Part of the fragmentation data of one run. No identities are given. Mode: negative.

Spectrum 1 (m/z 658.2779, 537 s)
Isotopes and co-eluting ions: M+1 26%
mz,intensity
126.905,100

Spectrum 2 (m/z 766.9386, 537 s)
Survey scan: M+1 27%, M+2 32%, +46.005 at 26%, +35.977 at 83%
mz,intensity
126.905,100

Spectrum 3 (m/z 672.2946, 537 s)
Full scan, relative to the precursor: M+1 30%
mz,intensity
126.905,100
284.259,13
255.225,4
468.252,4

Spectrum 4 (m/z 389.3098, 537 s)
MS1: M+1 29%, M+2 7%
mz,intensity
329.290,100

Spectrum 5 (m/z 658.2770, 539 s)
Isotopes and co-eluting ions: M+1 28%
mz,intensity
126.905,100
206.867,10
178.893,7

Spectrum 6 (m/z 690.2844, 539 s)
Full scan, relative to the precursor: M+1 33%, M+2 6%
mz,intensity
126.905,100
284.260,14
112.983,10
642.559,8
440.137,7

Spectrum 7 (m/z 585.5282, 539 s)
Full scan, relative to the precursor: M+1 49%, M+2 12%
mz,intensity
255.233,100
256.237,13
126.905,8

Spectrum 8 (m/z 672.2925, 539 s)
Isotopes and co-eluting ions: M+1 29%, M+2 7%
mz,intensity
126.905,100
284.263,5
284.254,5
488.259,3

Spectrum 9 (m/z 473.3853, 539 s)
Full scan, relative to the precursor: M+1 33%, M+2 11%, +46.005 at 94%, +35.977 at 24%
mz,intensity
473.382,100
219.089,51

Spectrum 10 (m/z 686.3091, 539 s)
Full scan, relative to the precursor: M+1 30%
mz,intensity
126.905,100
642.576,6
641.571,5
172.910,4

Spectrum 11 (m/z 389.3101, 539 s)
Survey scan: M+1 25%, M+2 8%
mz,intensity
329.292,100

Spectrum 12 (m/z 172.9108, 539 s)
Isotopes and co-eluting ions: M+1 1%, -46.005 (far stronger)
mz,intensity
154.948,100

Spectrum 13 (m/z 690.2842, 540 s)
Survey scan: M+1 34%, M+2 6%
mz,intensity
126.905,100
284.260,33
557.159,6
642.579,6

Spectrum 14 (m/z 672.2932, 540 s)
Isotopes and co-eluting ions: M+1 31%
mz,intensity
126.905,100
284.260,7
282.279,5
620.799,4
448.248,4
285.264,3

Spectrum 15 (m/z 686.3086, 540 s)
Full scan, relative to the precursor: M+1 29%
mz,intensity
126.905,100
641.578,4
312.291,4
642.580,4
196.842,3

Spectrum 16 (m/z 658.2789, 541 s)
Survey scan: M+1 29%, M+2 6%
mz,intensity
126.905,100

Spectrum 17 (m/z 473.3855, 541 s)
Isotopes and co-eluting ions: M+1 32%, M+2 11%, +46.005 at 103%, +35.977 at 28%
mz,intensity
473.380,100
414.213,16

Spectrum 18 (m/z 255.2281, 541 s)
mz,intensity
237.219,100
233.245,71

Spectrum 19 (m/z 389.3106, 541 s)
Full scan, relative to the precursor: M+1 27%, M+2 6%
mz,intensity
329.286,100

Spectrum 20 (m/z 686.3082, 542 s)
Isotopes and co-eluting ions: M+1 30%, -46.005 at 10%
mz,intensity
126.905,100
641.581,6

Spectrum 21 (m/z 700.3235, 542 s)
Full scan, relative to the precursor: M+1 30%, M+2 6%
mz,intensity
126.905,100
641.570,30
312.289,17
642.579,8
313.296,7
456.265,4
516.289,3
172.910,3
305.008,3
496.289,3

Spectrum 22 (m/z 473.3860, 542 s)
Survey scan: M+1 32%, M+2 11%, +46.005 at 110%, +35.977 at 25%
mz,intensity
473.387,100
219.088,29

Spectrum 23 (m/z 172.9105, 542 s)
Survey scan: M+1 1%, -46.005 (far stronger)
mz,intensity
154.946,100
136.937,51

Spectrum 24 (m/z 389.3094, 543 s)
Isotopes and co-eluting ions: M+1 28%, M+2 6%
mz,intensity
360.260,100

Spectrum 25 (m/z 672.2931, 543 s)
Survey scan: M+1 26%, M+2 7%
mz,intensity
126.905,100
284.253,8
216.988,3

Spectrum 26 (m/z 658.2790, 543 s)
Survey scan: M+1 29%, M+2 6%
mz,intensity
126.905,100
198.843,3

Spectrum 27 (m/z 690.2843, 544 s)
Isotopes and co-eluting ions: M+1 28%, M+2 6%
mz,intensity
126.906,100
284.261,32
285.260,15
116.928,13
642.575,9

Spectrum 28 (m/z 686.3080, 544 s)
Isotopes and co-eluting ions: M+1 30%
mz,intensity
126.905,100
641.575,7
172.912,3

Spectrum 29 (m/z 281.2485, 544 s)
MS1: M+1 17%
mz,intensity
281.249,100

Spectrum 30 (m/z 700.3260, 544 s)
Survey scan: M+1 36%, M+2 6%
mz,intensity
126.905,100
641.571,32
312.293,13
642.578,11
313.294,4
476.269,4
456.275,3
313.303,3
257.746,2

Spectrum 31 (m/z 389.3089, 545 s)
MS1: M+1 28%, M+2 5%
mz,intensity
329.290,100

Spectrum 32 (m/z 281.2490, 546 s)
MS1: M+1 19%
mz,intensity
281.248,100
213.887,2

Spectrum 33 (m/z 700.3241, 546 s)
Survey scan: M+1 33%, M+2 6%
mz,intensity
126.905,100
641.574,26
312.291,26
642.572,9
313.296,7
476.274,5
456.267,4
540.271,3
641.537,3
641.648,3
172.910,2
496.281,2

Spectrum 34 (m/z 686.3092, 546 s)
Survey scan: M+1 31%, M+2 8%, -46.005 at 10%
mz,intensity
126.905,100
641.573,11
312.293,8
172.911,3
313.293,3
642.568,3

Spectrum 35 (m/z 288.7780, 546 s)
mz,intensity
126.905,100

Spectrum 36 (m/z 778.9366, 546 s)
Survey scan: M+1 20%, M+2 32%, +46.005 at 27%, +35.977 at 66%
mz,intensity
126.905,100

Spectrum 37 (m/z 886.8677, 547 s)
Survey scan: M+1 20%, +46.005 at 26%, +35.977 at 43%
mz,intensity
126.905,100
255.234,4
172.910,3
288.776,3
116.929,2

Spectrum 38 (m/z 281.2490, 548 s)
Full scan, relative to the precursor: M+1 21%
mz,intensity
281.249,100

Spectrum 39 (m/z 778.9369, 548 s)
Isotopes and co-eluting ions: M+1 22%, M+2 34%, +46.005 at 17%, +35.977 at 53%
mz,intensity
126.905,100

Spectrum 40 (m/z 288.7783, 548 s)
mz,intensity
126.906,100

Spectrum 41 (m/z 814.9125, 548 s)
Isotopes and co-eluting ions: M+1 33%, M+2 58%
mz,intensity
126.905,100
288.781,2

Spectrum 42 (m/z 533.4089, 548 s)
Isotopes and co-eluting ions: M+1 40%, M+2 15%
mz,intensity
473.384,100
474.388,42
126.906,23

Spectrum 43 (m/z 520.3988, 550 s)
mz,intensity
473.382,100
474.383,84
126.906,66
126.922,50
460.381,49
222.072,28

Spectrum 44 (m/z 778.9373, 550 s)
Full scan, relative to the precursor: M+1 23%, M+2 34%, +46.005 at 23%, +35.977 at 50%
mz,intensity
126.905,100

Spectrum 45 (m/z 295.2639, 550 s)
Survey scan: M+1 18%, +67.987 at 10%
mz,intensity
295.267,100

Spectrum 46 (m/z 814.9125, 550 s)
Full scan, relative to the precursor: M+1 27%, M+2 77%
mz,intensity
126.905,100

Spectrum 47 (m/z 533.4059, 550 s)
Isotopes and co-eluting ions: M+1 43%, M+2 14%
mz,intensity
473.387,100
474.389,33
126.906,26
475.384,6
125.024,5

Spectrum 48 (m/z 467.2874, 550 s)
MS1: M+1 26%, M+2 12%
mz,intensity
407.266,100
389.255,45
408.269,30
390.256,13
409.263,10

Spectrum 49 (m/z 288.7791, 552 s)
mz,intensity
126.904,100

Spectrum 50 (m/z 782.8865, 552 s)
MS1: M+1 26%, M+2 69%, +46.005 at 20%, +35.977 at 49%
mz,intensity
126.905,100
288.777,3

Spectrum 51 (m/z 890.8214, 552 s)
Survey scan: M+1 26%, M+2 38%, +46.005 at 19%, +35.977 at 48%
mz,intensity
126.905,100
288.778,3

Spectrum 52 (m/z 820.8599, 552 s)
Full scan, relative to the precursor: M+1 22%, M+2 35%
mz,intensity
126.905,100
288.779,3
196.842,2

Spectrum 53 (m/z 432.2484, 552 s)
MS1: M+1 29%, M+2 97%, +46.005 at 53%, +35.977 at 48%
mz,intensity
126.903,100

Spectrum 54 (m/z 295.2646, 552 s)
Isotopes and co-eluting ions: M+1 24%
mz,intensity
295.266,100
221.070,14

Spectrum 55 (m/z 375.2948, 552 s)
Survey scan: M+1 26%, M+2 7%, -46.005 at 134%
mz,intensity
281.247,100

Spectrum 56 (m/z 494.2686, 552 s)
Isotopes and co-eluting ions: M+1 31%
mz,intensity
363.187,100
433.265,82
434.262,45
435.300,29

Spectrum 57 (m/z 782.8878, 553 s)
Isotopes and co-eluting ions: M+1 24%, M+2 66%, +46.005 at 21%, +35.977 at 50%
mz,intensity
126.905,100
288.777,3

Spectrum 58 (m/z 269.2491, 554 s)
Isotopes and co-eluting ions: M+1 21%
mz,intensity
269.248,100

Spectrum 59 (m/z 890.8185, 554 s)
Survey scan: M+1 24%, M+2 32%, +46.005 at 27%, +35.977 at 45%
mz,intensity
126.905,100
288.778,3

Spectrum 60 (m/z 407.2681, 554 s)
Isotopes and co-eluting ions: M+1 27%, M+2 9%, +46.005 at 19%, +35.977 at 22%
mz,intensity
389.257,100
390.258,56
407.267,39
126.904,14
389.285,14

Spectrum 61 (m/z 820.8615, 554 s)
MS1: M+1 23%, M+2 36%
mz,intensity
126.905,100
288.779,3

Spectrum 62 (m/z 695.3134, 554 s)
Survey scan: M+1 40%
mz,intensity
695.315,100
126.905,93
693.411,11

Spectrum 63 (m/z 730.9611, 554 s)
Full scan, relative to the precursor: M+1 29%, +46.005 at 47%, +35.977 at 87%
mz,intensity
126.905,100
255.233,2

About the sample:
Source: Asparagopsis taxiformis
MS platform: Bruker timsTOF
Run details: material: gametophyte thalli; time: Fall; sampling year: 2022; fractiontype: B'; site: Shikmona; chromatography: Reversed phase; Phenomenex Kinetex C18 (50 x 2.1mm,1.7um)
Study: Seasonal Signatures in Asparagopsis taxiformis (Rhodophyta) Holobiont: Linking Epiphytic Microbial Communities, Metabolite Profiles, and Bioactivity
